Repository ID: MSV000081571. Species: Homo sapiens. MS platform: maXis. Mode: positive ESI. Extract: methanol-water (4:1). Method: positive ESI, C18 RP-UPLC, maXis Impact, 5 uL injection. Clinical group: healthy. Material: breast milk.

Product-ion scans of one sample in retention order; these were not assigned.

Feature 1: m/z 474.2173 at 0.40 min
# ++++ (> 70 %)
132.1016
# ++ (10–30 %)
86.0985 / 85.0338 / 163.0657 / 132.0750 / 365.1014
# + (≤ 10 %)
204.0100 / 145.0483 / 212.0509 / 171.0741 / 213.0081 / 261.0278 / 97.0226 / 144.0617 / 196.9715 / 139.0403 / 110.0297 / 226.0172 / 177.0112 / 274.0374 / 246.9704

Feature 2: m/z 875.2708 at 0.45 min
# ++++ (> 70 %)
362.0962
# ++ (10–30 %)
533.1517
# + (≤ 10 %)
363.0992

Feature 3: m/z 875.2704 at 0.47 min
# ++++ (> 70 %)
362.0958
# ++ (10–30 %)
533.1547 / 363.0963
# + (≤ 10 %)
353.0928

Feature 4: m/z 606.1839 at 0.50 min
# ++++ (> 70 %)
362.0982
# +++ (30–70 %)
272.0656 / 435.1262
# ++ (10–30 %)
353.0911 / 426.1153 / 344.0855 / 263.0583 / 200.0458 / 365.1145 / 281.0677 / 201.0447
# + (≤ 10 %)
255.0644 / 321.0557 / 273.0668 / 191.0371 / 436.1242 / 363.1007 / 264.0760 / 363.0638 / 261.0293 / 127.0412 / 171.0386

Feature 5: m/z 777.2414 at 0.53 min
# ++++ (> 70 %)
435.1242
# +++ (30–70 %)
362.0975
# ++ (10–30 %)
436.1280 / 353.0924
# + (≤ 10 %)
433.0181 / 277.0000 / 437.1184 / 397.0433 / 264.0669 / 363.1019 / 606.1868 / 426.1172 / 345.0956

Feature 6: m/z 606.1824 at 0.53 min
# ++++ (> 70 %)
362.0950 / 435.1272
# +++ (30–70 %)
353.0890 / 272.0638
# ++ (10–30 %)
200.0444 / 264.0654 / 436.1382 / 263.0580 / 281.0687 / 273.0646 / 363.0978 / 344.0839
# + (≤ 10 %)
405.0651 / 323.0697 / 365.1092 / 225.0507 / 191.0395 / 364.0938 / 255.0594 / 280.0444 / 143.0219 / 261.0362

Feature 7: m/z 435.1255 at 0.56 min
# ++++ (> 70 %)
191.0398
# +++ (30–70 %)
279.0373 / 161.0267 / 362.0908 / 200.0428
# ++ (10–30 %)
263.0591 / 353.0923 / 261.0334 / 170.0345 / 201.0023 / 182.0321 / 226.1180 / 152.0210 / 272.0648 / 363.0615 / 219.0164 / 127.0388 / 207.0165 / 262.0308 / 99.0485 / 365.1034
# + (≤ 10 %)
237.0304

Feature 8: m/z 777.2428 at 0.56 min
# ++++ (> 70 %)
435.1241
# +++ (30–70 %)
362.0949
# ++ (10–30 %)
353.0897 / 277.0003 / 436.1289 / 433.0151
# + (≤ 10 %)
435.0194 / 397.0434 / 426.1246 / 434.0327

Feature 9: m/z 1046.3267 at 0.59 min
# ++++ (> 70 %)
362.0968
# +++ (30–70 %)
533.1537 / 365.1046
# ++ (10–30 %)
533.6553 / 163.0610 / 363.1020 / 325.1152
# + (≤ 10 %)
343.1234 / 534.1547 / 145.0474 / 366.1391 / 365.1454 / 535.1623

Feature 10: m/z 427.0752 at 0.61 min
# ++++ (> 70 %)
279.0382
# +++ (30–70 %)
261.0281 / 201.0045
# ++ (10–30 %)
170.9945 / 237.0305 / 158.9932 / 189.0027 / 202.0115 / 177.0068 / 365.1049 / 297.0560 / 280.0370 / 185.0133 / 219.0167
# + (≤ 10 %)
161.0137 / 249.0024 / 142.9985 / 185.9899 / 204.0102 / 182.0317 / 363.0993 / 207.0090

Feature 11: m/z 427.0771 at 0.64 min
# ++++ (> 70 %)
279.0381 / 261.0287
# +++ (30–70 %)
170.9949
# ++ (10–30 %)
201.0083 / 189.0070 / 177.0043 / 158.9953 / 321.0517 / 237.0227 / 195.0158 / 200.0441
# + (≤ 10 %)
365.1058 / 219.0146 / 191.0333 / 280.0408 / 101.0253 / 161.0337 / 179.9898 / 98.9796 / 132.9598 / 124.9977 / 110.9750

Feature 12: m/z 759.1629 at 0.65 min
# ++++ (> 70 %)
483.1003
# +++ (30–70 %)
321.0482 / 603.1484 / 435.0614 / 417.0439
# ++ (10–30 %)
279.0397 / 261.0300 / 484.1115 / 437.0527 / 604.1566
# + (≤ 10 %)
419.0461 / 605.1526 / 759.1559 / 418.0495 / 280.0398 / 365.0966 / 298.0483 / 441.0967 / 284.0746 / 543.3007 / 333.0500 / 373.9632

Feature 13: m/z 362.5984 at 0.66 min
# ++++ (> 70 %)
279.0397 / 261.0254 / 191.0379 / 182.0309
# +++ (30–70 %)
272.0648 / 158.9969 / 97.0276 / 321.0498 / 347.0928 / 219.0172
# ++ (10–30 %)
110.9741 / 170.9964 / 194.9931 / 189.0075 / 177.0033 / 305.0861 / 173.0376 / 85.0299 / 134.9988 / 201.0101 / 213.0043 / 138.0213

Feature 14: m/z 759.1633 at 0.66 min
# ++++ (> 70 %)
483.0979 / 417.0475 / 435.0586 / 321.0478
# +++ (30–70 %)
603.1437 / 279.0395
# ++ (10–30 %)
437.0587 / 261.0257 / 419.0422 / 418.0431
# + (≤ 10 %)
487.0966 / 436.0583 / 543.1263 / 604.1442 / 465.0977 / 484.0989 / 397.0359 / 322.0514 / 393.0690 / 326.1246 / 220.1133 / 381.0782

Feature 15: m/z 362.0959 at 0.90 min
# ++++ (> 70 %)
261.0251 / 182.0356 / 347.0935
# +++ (30–70 %)
200.0428 / 100.0095 / 110.0096 / 145.0509 / 281.0718 / 355.9669 / 144.0286 / 191.0394 / 174.9990 / 163.0634 / 221.0213 / 264.9500 / 279.0416 / 152.0248 / 149.1041 / 321.1136 / 153.9861 / 156.9705 / 253.8412

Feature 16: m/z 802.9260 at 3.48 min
# ++++ (> 70 %)
345.1778
# +++ (30–70 %)
226.1168
# ++ (10–30 %)
248.1241 / 555.3164 / 328.1527 / 199.1287 / 346.1716 / 181.0878
# + (≤ 10 %)
198.1245 / 663.3817 / 778.3920 / 779.4249 / 339.2067 / 598.2979 / 115.0868 / 388.1684 / 787.0461 / 322.1773 / 408.2591 / 780.4498 / 529.4865 / 436.2434

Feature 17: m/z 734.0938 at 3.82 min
# ++++ (> 70 %)
354.1781 / 185.1652
# +++ (30–70 %)
226.1192 / 453.2447 / 213.1592 / 552.3143 / 200.1041 / 201.0874 / 310.2114 / 218.1141 / 183.1495 / 211.1438
# ++ (10–30 %)
233.1283 / 564.3186 / 414.2321 / 436.2330 / 355.1790 / 425.2492 / 663.3841 / 454.2448 / 524.3204 / 325.1896

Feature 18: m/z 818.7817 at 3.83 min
# ++++ (> 70 %)
199.1441
# +++ (30–70 %)
171.1483 / 226.1170 / 752.7319
# ++ (10–30 %)
169.1356 / 211.1450 / 649.6706 / 752.4120 / 227.1019 / 714.7054 / 129.1037 / 283.1274 / 197.1295 / 409.2807 / 340.1901 / 136.0753 / 452.2102 / 115.0893 / 198.1224
# + (≤ 10 %)
740.4324 / 297.1935 / 213.1600

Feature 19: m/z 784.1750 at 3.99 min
# ++++ (> 70 %)
372.1518 / 183.1495 / 280.1626
# +++ (30–70 %)
243.1077 / 205.1173 / 519.2703 / 485.2377 / 169.1317 / 729.4059 / 211.1439 / 226.0825 / 448.2271 / 282.1786 / 132.0773 / 334.1839 / 379.1725 / 197.1286 / 298.1788 / 230.1143
# ++ (10–30 %)
598.3188 / 468.2045 / 701.8776

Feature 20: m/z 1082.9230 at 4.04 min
# ++++ (> 70 %)
426.2366 / 485.2360 / 862.4883 / 572.3273 / 863.4783 / 598.3147
# +++ (30–70 %)
280.1643 / 785.4403 / 701.3857 / 356.1900 / 839.4557 / 1052.5759 / 784.9406 / 1082.9254 / 701.8815 / 230.1123 / 933.5146 / 825.4779 / 415.2593 / 711.4022 / 282.1785 / 1043.5630

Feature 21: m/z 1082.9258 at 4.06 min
# ++++ (> 70 %)
862.4758 / 426.2344 / 784.9442 / 280.1665 / 448.2306
# +++ (30–70 %)
839.9496 / 785.4512 / 485.2332 / 230.1141 / 415.2552 / 356.1952 / 933.5157 / 729.4049 / 298.1766 / 228.1339 / 839.4498 / 939.5440 / 169.1336 / 598.3151 / 1043.0627 / 183.1467 / 1052.5619

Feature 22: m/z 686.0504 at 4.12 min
# ++++ (> 70 %)
226.1197
# +++ (30–70 %)
244.1662 / 217.1331 / 245.1310 / 328.1677 / 507.2283
# ++ (10–30 %)
582.3619 / 197.1284 / 545.2928 / 169.1317 / 341.1425 / 622.0322 / 310.2140 / 545.7935 / 229.0978 / 656.3796 / 508.2249 / 245.1693 / 226.1532 / 199.1045 / 242.1861 / 441.2621

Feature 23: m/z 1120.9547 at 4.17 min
# ++++ (> 70 %)
598.3240 / 862.4758 / 785.4501
# +++ (30–70 %)
280.1649 / 426.2346 / 572.3357 / 1120.9420 / 784.9393 / 227.1752 / 711.4053 / 729.4055 / 205.1162 / 341.2185 / 785.9416 / 666.3541 / 282.1815 / 252.1091 / 298.1742 / 408.2205 / 897.0001 / 230.1160 / 243.1088

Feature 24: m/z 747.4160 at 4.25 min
# ++++ (> 70 %)
226.1190 / 507.2231
# +++ (30–70 %)
217.1319 / 640.3672 / 115.0866 / 245.1294 / 116.0688 / 508.2297
# ++ (10–30 %)
341.1476 / 185.0909 / 392.2014 / 171.1120 / 181.0966 / 229.1552 / 444.2463 / 198.1256 / 358.2116 / 218.1372 / 631.3715 / 527.3224 / 732.3292 / 286.1366

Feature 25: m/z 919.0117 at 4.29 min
# ++++ (> 70 %)
228.1361 / 299.1715
# +++ (30–70 %)
280.1633 / 211.1441 / 763.4105 / 183.1501 / 412.2561 / 252.1112 / 169.1325 / 729.4064 / 525.3406
# ++ (10–30 %)
522.7960 / 197.1310 / 638.4174 / 211.1063 / 282.1774 / 413.7365 / 200.1026 / 426.2338 / 448.2289 / 365.2063 / 456.2751

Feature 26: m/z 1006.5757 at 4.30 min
# ++++ (> 70 %)
244.1287
# +++ (30–70 %)
504.2426
# ++ (10–30 %)
245.1318 / 453.2433
# + (≤ 10 %)
323.1736 / 226.1173 / 552.3110 / 505.2437 / 873.5557 / 212.1396 / 227.1006 / 354.1784 / 407.1858 / 889.5219 / 261.1213 / 603.3159 / 226.1504 / 604.3281

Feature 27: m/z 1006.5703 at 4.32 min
# ++++ (> 70 %)
244.1313
# +++ (30–70 %)
504.2471
# ++ (10–30 %)
245.1322
# + (≤ 10 %)
453.2510 / 323.1691 / 147.0765 / 354.1758 / 407.1898 / 505.2492 / 603.3059 / 889.5221 / 327.1987 / 905.4903 / 506.2438 / 227.1081 / 167.1142

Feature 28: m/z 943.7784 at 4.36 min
# ++++ (> 70 %)
299.1706 / 228.1347
# +++ (30–70 %)
205.1177 / 412.2571 / 183.1491 / 197.1277 / 525.3377 / 572.3271 / 280.1665 / 298.1745 / 282.1786
# ++ (10–30 %)
729.4021 / 365.2050 / 448.2285 / 426.2347 / 863.4810 / 456.2785 / 862.4789 / 169.1345 / 211.1448 / 136.0764 / 933.5136

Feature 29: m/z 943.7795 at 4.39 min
# ++++ (> 70 %)
299.1725
# +++ (30–70 %)
228.1353 / 280.1645 / 136.0746 / 525.3377 / 729.4033 / 862.4808 / 169.1335 / 412.2592 / 572.3303 / 183.1492 / 205.1161 / 298.1746 / 211.1431
# ++ (10–30 %)
464.2197 / 448.2331 / 159.1141 / 282.1859 / 211.1088 / 110.0722 / 730.3957 / 298.2091

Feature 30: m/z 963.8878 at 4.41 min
# ++++ (> 70 %)
339.2026 / 226.1182
# +++ (30–70 %)
906.9933 / 507.2230 / 261.1241 / 906.4934 / 454.2623 / 376.1897 / 233.1247 / 328.1693 / 907.4915 / 354.1765 / 845.4191
# ++ (10–30 %)
849.9448 / 227.1218 / 569.3457 / 960.4648 / 441.2583 / 508.2234 / 656.3825 / 230.1114 / 850.4561

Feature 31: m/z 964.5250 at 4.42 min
# ++++ (> 70 %)
226.1184
# +++ (30–70 %)
507.2215 / 339.2013 / 964.5240 / 849.9498 / 454.2650 / 906.9906 / 261.1222
# ++ (10–30 %)
328.1674 / 906.4917 / 907.4963 / 233.1276 / 229.1520 / 850.4407 / 845.4288 / 227.1218 / 732.3365 / 508.2256 / 197.1265 / 656.3771 / 341.1444 / 376.1843

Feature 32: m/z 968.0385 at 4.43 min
# ++++ (> 70 %)
226.1179 / 339.2014
# +++ (30–70 %)
965.0255 / 763.4076 / 169.1333 / 197.1281 / 230.1104 / 211.1423 / 426.2343 / 280.1624 / 965.5225 / 608.3753 / 964.5202 / 522.7944 / 454.2648 / 721.4519 / 622.3867 / 495.2933 / 396.2259 / 729.3995 / 316.1902 / 183.1480

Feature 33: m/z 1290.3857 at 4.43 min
# ++++ (> 70 %)
1290.3975
# +++ (30–70 %)
197.1289 / 495.2906 / 608.3693 / 325.1883
# ++ (10–30 %)
424.2529 / 509.3129 / 609.3850 / 721.4548 / 396.2204 / 622.3948 / 735.3966 / 763.4048 / 1275.6851 / 834.5377 / 496.3015 / 397.2161 / 412.2598 / 1284.7318 / 567.2913 / 200.1044 / 1118.6422

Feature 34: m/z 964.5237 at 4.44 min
# ++++ (> 70 %)
226.1182 / 339.2010
# +++ (30–70 %)
507.2247 / 964.5267 / 454.2630 / 906.9895 / 850.4507 / 328.1678 / 732.3318 / 906.4841 / 197.1282 / 198.1262
# ++ (10–30 %)
656.3755 / 845.4201 / 908.0063 / 230.1105 / 907.4929 / 960.4880 / 245.1286 / 217.1328 / 455.2693 / 261.1222

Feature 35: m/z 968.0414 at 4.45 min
# ++++ (> 70 %)
226.1178
# +++ (30–70 %)
763.4032 / 169.1333 / 507.2242 / 522.7984 / 964.5260 / 298.1771 / 454.2632 / 197.1279 / 426.2353
# ++ (10–30 %)
965.0345 / 608.3831 / 907.4904 / 339.2003 / 252.1098 / 603.8544 / 729.4104 / 325.1862 / 136.0758 / 230.1127 / 964.0200 / 183.1458

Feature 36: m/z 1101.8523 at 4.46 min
# ++++ (> 70 %)
204.0872
# +++ (30–70 %)
366.1400 / 186.0757 / 325.1870
# ++ (10–30 %)
144.0648 / 566.3238 / 126.0531 / 396.2253 / 169.1322 / 214.1549 / 509.3050 / 138.0562 / 197.1294 / 862.4758 / 211.1451 / 268.1630 / 622.4108 / 467.2716
# + (≤ 10 %)
426.2424 / 205.0895 / 187.0796 / 863.4822

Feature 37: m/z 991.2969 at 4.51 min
# ++++ (> 70 %)
169.1339 / 280.1655 / 197.1282 / 572.3270 / 426.2315 / 396.2242 / 325.1872
# +++ (30–70 %)
862.4796 / 205.1184 / 183.1483 / 448.2305 / 729.4043 / 211.1448 / 572.8306 / 230.1133 / 608.3770 / 282.1805 / 495.2912 / 603.3458 / 509.3089 / 721.4606 / 136.0756

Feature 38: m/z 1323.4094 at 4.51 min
# ++++ (> 70 %)
1323.4136
# ++ (10–30 %)
495.2905 / 424.2534 / 608.3743 / 509.3091 / 325.1853 / 197.1286 / 622.3951 / 721.4598 / 862.4724 / 396.2206
# + (≤ 10 %)
834.5433 / 169.1334 / 510.3125 / 252.1102 / 580.3790 / 1143.6434 / 481.3177 / 722.4601 / 296.1961 / 609.3849 / 735.4692

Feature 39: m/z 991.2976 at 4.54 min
# ++++ (> 70 %)
197.1283 / 280.1638 / 325.1881 / 169.1322 / 721.4573 / 608.3818
# +++ (30–70 %)
862.4695 / 426.2340 / 183.1478 / 729.4039 / 396.2239 / 448.2266 / 211.1446 / 863.4778 / 365.2047 / 509.3076 / 136.0739 / 230.1135 / 424.2575 / 205.1201 / 282.1774 / 572.8318

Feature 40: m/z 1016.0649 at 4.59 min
# ++++ (> 70 %)
325.1872 / 169.1333 / 396.2231 / 197.1281
# +++ (30–70 %)
509.3065 / 205.1174 / 622.3917 / 426.2332 / 143.1180 / 862.4744 / 183.1485 / 973.5351 / 572.3297 / 729.4042 / 280.1636 / 572.8295 / 268.1661
# ++ (10–30 %)
211.1458 / 448.2264 / 973.7821 / 973.2941 / 230.1134

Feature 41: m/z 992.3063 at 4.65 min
# ++++ (> 70 %)
169.1326
# +++ (30–70 %)
197.1286 / 211.1410
# ++ (10–30 %)
325.1852 / 509.3082 / 396.2267 / 705.4271 / 110.0726 / 86.0967 / 763.4020 / 183.1494 / 522.7973 / 622.3924 / 230.1116 / 470.2770 / 567.2946 / 136.0773 / 593.3515 / 280.1685 / 448.2268 / 729.4031 / 706.4371

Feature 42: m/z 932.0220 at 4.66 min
# ++++ (> 70 %)
932.0209 / 211.1425
# +++ (30–70 %)
640.3710 / 507.2229 / 183.1480 / 326.2087 / 226.1182 / 110.0695 / 753.4440 / 484.7900 / 475.7824 / 245.1293 / 129.1016 / 444.2399 / 631.3758 / 226.1555 / 881.5408 / 754.4531
# ++ (10–30 %)
485.2864 / 725.4484 / 217.1335 / 268.1282

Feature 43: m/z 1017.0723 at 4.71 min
# ++++ (> 70 %)
169.1325
# +++ (30–70 %)
197.1272 / 325.1863 / 396.2222
# ++ (10–30 %)
592.3467 / 280.1640 / 862.4749 / 509.3067 / 426.2357 / 205.1185 / 298.1779 / 572.8347 / 230.1136 / 729.4039 / 622.3904 / 705.4213 / 572.3279 / 408.2256 / 183.1496 / 252.1093 / 282.1855 / 818.5067

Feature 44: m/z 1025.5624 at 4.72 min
# ++++ (> 70 %)
345.1762
# +++ (30–70 %)
226.1173
# ++ (10–30 %)
169.1330 / 436.2545 / 183.1498 / 346.1816 / 325.1850 / 197.1284 / 211.1452 / 328.1520
# + (≤ 10 %)
323.1746 / 327.1657 / 780.4241 / 555.3109 / 198.1244 / 230.1120 / 408.2584 / 396.2260 / 205.1146 / 509.3040 / 598.3053 / 781.4344

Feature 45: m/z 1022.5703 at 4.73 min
# ++++ (> 70 %)
345.1771 / 169.1338
# +++ (30–70 %)
226.1191 / 197.1282 / 325.1861
# ++ (10–30 %)
346.1822 / 396.2271 / 448.2284 / 436.2546 / 509.3049 / 862.4775 / 230.1106 / 183.1487 / 205.1210 / 211.1439 / 592.3452 / 572.3298 / 280.1617 / 327.1660 / 170.1367 / 365.2095 / 780.4251

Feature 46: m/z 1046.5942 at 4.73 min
# ++++ (> 70 %)
226.1166 / 354.1782
# +++ (30–70 %)
323.1694 / 453.2465 / 169.1333 / 205.1185 / 890.0298 / 185.1283 / 1038.6219 / 298.2107 / 572.8292
# ++ (10–30 %)
226.1539 / 252.1102 / 572.3272 / 1038.1100 / 604.3302 / 198.1272 / 211.1428 / 889.5336 / 183.1498 / 197.1278 / 552.3157

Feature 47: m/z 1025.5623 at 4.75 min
# ++++ (> 70 %)
169.1329
# +++ (30–70 %)
197.1279 / 345.1772 / 325.1875 / 226.1178 / 396.2209
# ++ (10–30 %)
509.3068 / 572.3187 / 415.2525 / 346.1812 / 436.2557 / 211.1433 / 198.1303 / 294.1816 / 205.1176 / 183.1486 / 973.2783 / 729.3983 / 862.4703 / 448.2314 / 98.0964 / 397.2256

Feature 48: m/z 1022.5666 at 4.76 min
# ++++ (> 70 %)
169.1329
# +++ (30–70 %)
197.1285 / 325.1890 / 396.2224
# ++ (10–30 %)
509.3063 / 345.1778 / 226.1163 / 572.3221 / 170.1364 / 183.1477 / 622.3945 / 415.2558 / 592.3492 / 198.1272 / 862.4765 / 973.2876 / 298.1748 / 729.4061 / 973.5472 / 280.1640 / 365.7112 / 211.1443

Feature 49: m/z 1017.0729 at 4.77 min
# ++++ (> 70 %)
169.1329 / 197.1275
# +++ (30–70 %)
396.2259 / 325.1857 / 592.3455
# ++ (10–30 %)
509.3080 / 622.3923 / 862.4752 / 426.2333 / 572.3262 / 280.1660 / 205.1170 / 705.4275 / 183.1489 / 298.1748 / 818.5136 / 282.1806 / 326.1894 / 448.2341 / 294.1800 / 572.8267 / 729.4042

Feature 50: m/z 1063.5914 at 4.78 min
# ++++ (> 70 %)
345.1764
# +++ (30–70 %)
226.1187
# ++ (10–30 %)
436.2560 / 346.1804
# + (≤ 10 %)
780.4241 / 327.1669 / 555.3117 / 183.1493 / 697.3688 / 198.1257 / 437.2579 / 323.1731 / 328.1547 / 248.1235 / 347.1813 / 598.3061 / 231.0981

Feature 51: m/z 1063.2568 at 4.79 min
# ++++ (> 70 %)
345.1761
# +++ (30–70 %)
226.1187
# ++ (10–30 %)
436.2547 / 346.1780
# + (≤ 10 %)
327.1662 / 183.1487 / 198.1225 / 697.3708 / 328.1503 / 248.1232 / 211.1446 / 408.2569 / 780.4254 / 227.1207 / 555.3140 / 598.2987 / 230.1140 / 437.2557 / 323.1703 / 781.4261 / 470.2381 / 339.2021

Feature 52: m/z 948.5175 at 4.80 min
# ++++ (> 70 %)
268.1292 / 286.1394
# +++ (30–70 %)
381.2141 / 399.2221 / 211.1433 / 185.0909 / 948.5126 / 507.2253
# ++ (10–30 %)
371.2289 / 183.1490 / 326.2086 / 157.0982 / 269.1306 / 845.4250 / 245.1269 / 226.1183 / 327.2043 / 242.1108 / 382.2144 / 110.0709 / 353.2204 / 217.1353

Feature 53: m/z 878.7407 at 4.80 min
# ++++ (> 70 %)
203.1207
# +++ (30–70 %)
197.1283 / 226.1209 / 211.1434 / 507.2234 / 836.5261 / 155.1172 / 245.1297 / 169.1311
# ++ (10–30 %)
217.1347 / 231.1145 / 508.2262 / 310.2144 / 183.1480 / 525.3364 / 110.0723 / 816.1133 / 438.3096 / 328.1669 / 116.0715 / 286.1394 / 326.2066

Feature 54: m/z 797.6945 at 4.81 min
# ++++ (> 70 %)
226.1192 / 345.1773
# +++ (30–70 %)
183.1470 / 211.1463
# ++ (10–30 %)
436.2512 / 198.1255 / 679.3885 / 248.1237 / 452.2881 / 260.1114 / 442.2614 / 323.1722 / 327.1659 / 397.2322 / 215.1351 / 346.1793 / 408.2548 / 437.2469 / 555.3335 / 735.4271 / 152.1043 / 328.1538

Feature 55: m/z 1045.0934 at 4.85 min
# ++++ (> 70 %)
226.1177
# +++ (30–70 %)
227.1035 / 211.1429 / 245.1283
# ++ (10–30 %)
1045.0933 / 129.1041 / 452.2830 / 631.3856 / 110.0698 / 244.1255 / 197.1291 / 101.0704 / 484.7869 / 507.2252 / 183.1485 / 324.2298 / 339.2006 / 753.4430 / 572.3297 / 1016.3218 / 968.5659 / 116.0733

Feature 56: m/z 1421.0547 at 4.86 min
# ++++ (> 70 %)
239.1755 / 336.2268 / 211.1804
# +++ (30–70 %)
449.3116 / 552.3146
# ++ (10–30 %)
183.1477 / 240.1797 / 354.1734 / 1143.6451 / 663.3731 / 453.2428 / 1421.0543 / 112.1119 / 450.3155 / 337.2268 / 226.1241 / 1361.2780 / 1361.4978 / 863.4955 / 553.3194 / 421.3206 / 682.8789

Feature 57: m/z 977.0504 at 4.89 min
# ++++ (> 70 %)
438.2325 / 226.1177
# +++ (30–70 %)
211.1436 / 439.2447 / 183.1492 / 436.2500 / 345.1815
# ++ (10–30 %)
323.1722 / 598.3055 / 341.1837 / 198.1252 / 596.3868 / 440.2471 / 408.2618 / 624.3676 / 101.0712 / 511.2854 / 599.3002 / 346.1738 / 551.3215 / 697.3769 / 244.1291

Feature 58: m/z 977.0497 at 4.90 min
# ++++ (> 70 %)
226.1176 / 438.2362
# +++ (30–70 %)
436.2541 / 183.1482 / 345.1802 / 323.1689
# ++ (10–30 %)
341.1837 / 227.1024 / 439.2352 / 198.1241 / 598.2999 / 309.1572 / 211.1449 / 697.3771 / 440.2484 / 624.3717 / 227.1225 / 625.3683 / 947.5322 / 780.4264 / 327.1665 / 452.2836

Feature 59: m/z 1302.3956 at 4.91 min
# ++++ (> 70 %)
438.2349
# ++ (10–30 %)
226.1190 / 323.1741 / 439.2343 / 511.2878 / 341.1808
# + (≤ 10 %)
624.3776 / 625.3792 / 440.2443 / 551.3190 / 183.1505 / 338.1867 / 1049.5463 / 480.3113 / 115.0884 / 410.2401 / 1051.5968 / 436.2648 / 946.5327 / 325.1707 / 327.1638 / 324.1779

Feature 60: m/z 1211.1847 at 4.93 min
# ++++ (> 70 %)
687.3848 / 687.8824 / 226.1199
# +++ (30–70 %)
436.2512 / 469.2777
# ++ (10–30 %)
511.2849 / 323.1751 / 309.1544 / 688.3868 / 422.2401 / 244.1656 / 1059.6156 / 470.2817 / 624.3689 / 905.4773 / 697.3729 / 1204.6741 / 345.1743 / 440.2537 / 1049.5693 / 856.0081 / 397.2242
